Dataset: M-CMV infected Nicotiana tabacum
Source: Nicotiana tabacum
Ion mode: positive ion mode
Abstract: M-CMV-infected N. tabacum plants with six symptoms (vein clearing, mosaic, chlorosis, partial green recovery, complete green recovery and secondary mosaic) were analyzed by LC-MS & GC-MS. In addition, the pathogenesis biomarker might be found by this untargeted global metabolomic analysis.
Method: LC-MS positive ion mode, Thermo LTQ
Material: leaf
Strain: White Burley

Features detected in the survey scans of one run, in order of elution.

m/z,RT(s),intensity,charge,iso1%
226.2,194,2.2e4,-,-
294.3,194,2.0e4,-,-
872.1,194,1.8e4,-,-
700.2,194,2.0e4,-,-
397.1,195,2.0e4,1,31
487.1,195,2.0e4,-,-
298.2,195,1.5e4,-,-
214.1,195,3.5e4,-,-
500.2,195,3.4e4,1,51
295.4,195,3.1e4,-,-
296.3,195,2.5e4,-,-
508.4,195,2.5e4,1,51
190.2,195,2.1e4,-,-
468.2,195,1.5e4,-,-
527.5,195,1.3e4,-,-
516.4,196,3.5e4,-,-
105.2,196,3.1e4,-,-
231.2,196,2.8e4,-,-
524.7,196,2.3e4,-,-
492.2,196,1.7e4,-,-
523.6,196,1.4e4,-,-
489.2,196,1.4e4,-,-
519.1,196,2.6e4,-,-
489.4,196,1.3e4,-,-
172.2,196,5.7e4,-,-
586.4,196,3.0e4,1,45
535.4,196,1.5e4,-,-
493.4,196,1.4e4,-,-
520.5,197,4.3e4,1,38
545.4,197,2.3e4,-,-
481.4,197,1.9e4,1,45
519.8,197,1.8e4,-,-
240.1,197,4.1e4,-,-
423.3,197,2.9e4,-,-
462.5,197,2.5e4,-,-
503.3,197,1.5e4,-,-
404.3,197,1.4e4,-,-
241.1,198,6.9e4,-,-
159.1,198,5.3e4,-,-
268.2,198,3.3e4,-,-
438.2,198,2.1e4,-,-
463.5,198,1.8e4,-,-
421.2,198,1.6e4,-,-
515.4,198,1.5e4,-,-
680.4,198,2.5e4,-,-
609.3,198,1.7e4,-,-
515.6,198,1.7e4,-,-
429.4,198,1.4e4,-,-
285.2,198,1.3e4,-,-
179.4,199,2.1e4,-,-
189.1,199,3.3e4,-,-
247.2,199,3.1e4,-,-
256.3,199,2.2e4,-,-
242.1,199,1.3e4,-,-
374.2,199,3.7e4,-,-
312.4,199,2.3e4,-,-
104.0,199,2.0e4,-,-
238.3,200,3.0e4,-,-
663.3,200,2.4e4,-,-
441.3,200,1.8e4,-,-
436.4,200,1.6e4,-,-
365.4,200,1.6e4,-,-
855.7,200,1.5e4,-,-
406.3,200,1.4e4,-,-
338.0,200,3.1e4,1,21
676.3,200,3.0e4,1,34
681.5,200,2.3e4,1,44
302.2,201,7.2e4,-,-
307.2,201,3.8e4,1,20
364.4,201,2.6e4,-,-
726.5,201,3.3e4,1,40
710.4,201,3.0e4,1,41
687.7,201,2.7e4,-,-
686.5,201,1.9e4,-,-
315.3,201,1.5e4,-,-
308.6,201,1.4e4,-,-
255.3,202,1.8e4,-,-
440.6,202,1.6e4,-,-
520.3,202,3.4e4,1,36
215.2,202,3.2e4,-,-
835.7,202,1.8e4,-,-
430.4,202,1.8e4,-,-
525.4,202,1.5e4,-,-
815.8,202,1.3e4,-,-
427.6,203,5.3e4,1,28
564.4,203,4.5e4,1,30
260.3,203,3.3e4,1,21
675.4,203,2.6e4,-,-
685.7,203,2.2e4,-,-
419.2,203,1.8e4,-,-
129.1,203,1.8e4,-,-
435.9,203,1.7e4,-,-
418.2,203,1.3e4,-,-
443.6,203,4.0e4,-,-
262.3,203,2.6e4,-,-
444.4,203,2.3e4,-,-
240.2,203,2.3e4,-,-
229.1,203,2.2e4,-,-
462.1,203,1.8e4,-,-
837.1,203,1.7e4,-,-
345.4,203,1.6e4,-,-
475.6,203,1.5e4,-,-
869.8,203,4.9e4,1,48
344.3,203,3.4e4,-,-
411.3,203,2.9e4,-,-
463.5,203,2.4e4,1,44
446.5,203,1.8e4,-,-
505.5,203,1.7e4,1,48
340.3,203,1.4e4,-,-
674.3,204,6.3e4,-,-
443.9,204,4.8e4,-,-
679.5,204,4.0e4,1,38
270.2,204,4.0e4,-,-
426.5,204,3.3e4,-,-
162.1,204,1.8e4,-,-
410.5,204,1.8e4,-,-
357.3,204,3.7e4,1,33
449.4,204,3.2e4,1,43
431.4,204,2.9e4,-,-
458.3,204,2.4e4,-,-
272.3,204,2.0e4,-,-
537.6,204,1.9e4,-,-
435.3,204,1.8e4,-,-
707.6,204,1.8e4,1,52
544.4,204,1.7e4,1,56
856.9,204,1.5e4,-,-
473.5,205,4.6e4,1,50
442.6,205,3.4e4,-,-
552.3,205,2.9e4,1,38
535.8,205,2.5e4,-,-
673.7,205,2.2e4,-,-
538.2,205,1.9e4,-,-
381.4,205,1.9e4,-,-
858.2,205,1.8e4,-,-
329.3,205,1.8e4,-,-
327.3,205,1.6e4,-,-
867.8,205,1.5e4,-,-
246.2,205,1.4e4,-,-
557.5,205,1.4e4,-,-
534.7,205,1.4e4,-,-
718.3,205,2.9e4,1,54
537.2,205,1.4e4,-,-
718.1,206,4.2e4,1,37
644.3,206,3.2e4,-,-
649.6,206,2.7e4,-,-
722.5,206,2.1e4,-,-
468.3,206,1.9e4,1,37
384.2,206,1.6e4,-,-
551.3,206,1.6e4,-,-
717.4,206,1.5e4,-,-
573.4,206,1.4e4,-,-
303.3,206,4.4e4,-,-
297.4,206,2.3e4,-,-
700.2,206,2.1e4,-,-
688.4,207,2.1e4,1,59
258.2,207,1.5e4,-,-
173.1,207,3.7e4,-,-
530.3,207,1.5e4,-,-
224.2,207,1.5e4,-,-
350.3,207,1.4e4,-,-
498.2,207,1.4e4,-,-
379.3,207,5.2e4,-,-
98.9,207,1.4e4,-,-
192.1,208,4.0e4,-,-
219.2,208,3.0e4,-,-
359.2,208,2.0e4,-,-
497.2,208,1.8e4,-,-
213.2,208,1.6e4,-,-
508.0,208,2.3e4,-,-
313.3,208,2.2e4,-,-
608.4,208,1.8e4,1,45
407.4,209,2.3e4,1,39
328.3,209,1.5e4,-,-
92.2,209,1.5e4,-,-
272.2,209,1.5e4,-,-
354.4,209,1.4e4,-,-
320.3,209,1.3e4,-,-
326.2,209,7.6e4,-,-
726.6,209,4.2e4,1,46
331.3,209,3.2e4,-,-
378.4,209,1.8e4,-,-
465.2,209,1.7e4,-,-
284.1,209,1.6e4,-,-
383.4,209,1.5e4,-,-
642.3,209,1.5e4,-,-
285.3,210,4.1e4,-,-
481.7,210,3.5e4,-,-
429.4,210,2.2e4,-,-
361.4,210,2.1e4,-,-
468.3,210,1.4e4,1,46
514.3,210,3.6e4,-,-
232.1,210,3.6e4,-,-
464.5,210,1.3e4,-,-
466.3,210,1.3e4,-,-
746.6,211,7.3e4,1,33
667.6,211,1.7e4,-,-
519.4,211,6.4e4,-,-
514.1,211,5.3e4,1,24
569.5,211,3.7e4,1,49
666.4,211,1.7e4,-,-
